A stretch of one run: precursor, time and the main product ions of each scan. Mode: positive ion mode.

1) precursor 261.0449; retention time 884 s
- strong (>20%): 80.0641; 106.8550; 138.1531; 147.0408; 195.9523; 212.2531; 229.1268; 235.8943; 241.1604; 251.2116

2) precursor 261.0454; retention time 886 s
- strong (>20%): 97.1019; 117.0576; 135.1148; 211.1006; 219.0747; 225.0449; 225.9804; 245.2256; 259.1725; 259.2430

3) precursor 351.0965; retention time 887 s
- weak (<20%): 167.0331; 249.1590; 309.2440; 309.2769; 339.7585; 340.7644; 341.8049; 349.2974
- strong (>20%): 331.3070; 349.1824

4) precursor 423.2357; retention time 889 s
- strong (>20%): 184.8634; 230.1490; 233.1540; 296.2321; 332.3118; 407.3044; 413.2708; 420.3668; 421.2335; 421.3561

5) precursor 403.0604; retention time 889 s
- strong (>20%): 118.9948; 172.1364; 191.0628; 195.1143; 305.2425; 383.2921; 387.3664; 400.3230; 400.3910; 401.2898

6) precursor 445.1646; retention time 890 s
- strong (>20%): 140.9602; 215.0456; 298.2429; 311.2936; 319.1476; 333.2885; 442.3455; 442.3795; 443.3168; 443.4416

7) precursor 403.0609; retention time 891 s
- weak (<20%): 111.9319; 159.0533; 185.8772; 249.1873; 303.2064; 355.7805; 400.3214
- strong (>20%): 305.2469; 337.2301; 401.2883

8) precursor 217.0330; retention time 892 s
- strong (>20%): 131.0534; 142.0829; 152.1553; 181.1323; 183.1049; 184.9857; 186.1054; 194.9509; 204.1239; 215.1535

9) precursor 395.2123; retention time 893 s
- strong (>20%): 253.0955; 317.2898; 327.1689; 329.2488; 355.1767; 372.2256; 374.3618; 393.2121; 393.3064; 393.3828

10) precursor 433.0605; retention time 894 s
- strong (>20%): 123.0919; 192.0990; 337.2259; 345.1953; 357.3566; 358.8770; 379.3094; 389.2498; 417.3588; 419.3888

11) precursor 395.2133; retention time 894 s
- weak (<20%): 354.2562; 370.2658
- strong (>20%): 199.0432; 299.2732; 323.2216; 335.2973; 353.2512; 379.3093; 393.2104; 393.3841

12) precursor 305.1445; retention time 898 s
- strong (>20%): 303.2288

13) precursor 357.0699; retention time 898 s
- strong (>20%): 159.0140; 191.1180; 297.1692; 315.2728; 327.1767; 333.2835; 355.1500; 355.1799; 355.2516; 355.2979

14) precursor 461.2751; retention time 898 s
- strong (>20%): 106.0439; 222.0602; 299.1169; 308.2593; 385.3482; 403.3420; 443.3789; 447.4174; 458.4394; 459.3686

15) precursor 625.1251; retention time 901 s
- strong (>20%): 275.1964; 306.2491; 308.1870; 327.1799; 337.2354; 338.2353; 622.4048; 623.3230; 623.4781; 623.5531

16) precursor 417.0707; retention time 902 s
- strong (>20%): 179.0488; 266.0748; 273.2091; 289.9529; 293.0553; 298.1830; 357.1746; 366.7430; 401.3140; 415.2176

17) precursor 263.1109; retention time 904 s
- weak (<20%): 95.0826; 117.9595; 120.0830; 155.1427; 165.1584; 198.2184; 239.1150; 249.2439; 256.1823
- strong (>20%): 261.1314

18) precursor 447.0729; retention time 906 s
- strong (>20%): 158.1668; 197.1214; 205.9904; 278.0963; 297.1703; 302.7594; 338.7431; 343.8134; 395.3392; 416.7908

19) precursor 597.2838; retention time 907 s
- weak (<20%): 306.2535; 541.4187; 543.4153; 594.5259
- strong (>20%): 108.9763; 305.2462; 319.2244; 542.4229; 595.2500; 595.5057

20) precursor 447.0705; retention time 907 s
- strong (>20%): 185.1584; 255.2276; 291.1133; 291.1744; 297.1713; 395.3475; 417.2038; 433.4062; 436.7016; 445.3454

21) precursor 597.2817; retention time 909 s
- weak (<20%): 306.2498; 315.1544; 317.2064; 491.4030; 594.5150
- strong (>20%): 305.2446; 319.2243; 541.4127; 542.4277; 595.5079

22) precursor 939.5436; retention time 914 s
- weak (<20%): 463.4294; 479.4406; 480.4374
- strong (>20%): 461.4282; 462.4306

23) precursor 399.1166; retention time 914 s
- weak (<20%): 201.0981; 241.2247; 248.0293; 300.1669; 317.2820; 396.8371
- strong (>20%): 143.0112; 199.0737; 299.1641; 397.3248

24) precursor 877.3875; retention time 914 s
- weak (<20%): 461.4276; 481.4406; 482.4378
- strong (>20%): 479.4389; 480.4411

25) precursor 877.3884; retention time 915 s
- weak (<20%): 423.3752; 461.4283; 462.4286; 481.4384
- strong (>20%): 479.4383; 480.4410

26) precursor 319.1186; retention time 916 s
- strong (>20%): 111.0555; 122.0803; 223.9088; 243.2133; 277.2054; 278.2456; 299.2064; 301.3689; 311.7425; 317.2082

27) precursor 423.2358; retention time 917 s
- weak (<20%): 127.0920; 146.9788; 192.8777; 221.0526; 321.1478; 380.2787; 402.3578; 420.3732; 421.3680
- strong (>20%): 421.2332

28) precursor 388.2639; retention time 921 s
- strong (>20%): 230.1706; 232.0829; 296.3314; 305.0149; 310.2336; 334.2782; 348.3716; 368.3913; 385.3145; 386.3951

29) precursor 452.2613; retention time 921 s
- weak (<20%): 158.9890; 199.1208
- strong (>20%): 173.0775; 297.3267; 393.3320; 395.3393; 433.3964; 434.3973; 437.4253; 450.2313

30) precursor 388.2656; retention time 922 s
- strong (>20%): 91.0546; 187.0443; 248.9865; 296.3328; 312.2209; 332.3088; 343.2898; 369.3111; 372.4481; 386.3838

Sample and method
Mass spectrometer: maXis
Sample: run type: blank
Study: Lichen isolates
MassIVE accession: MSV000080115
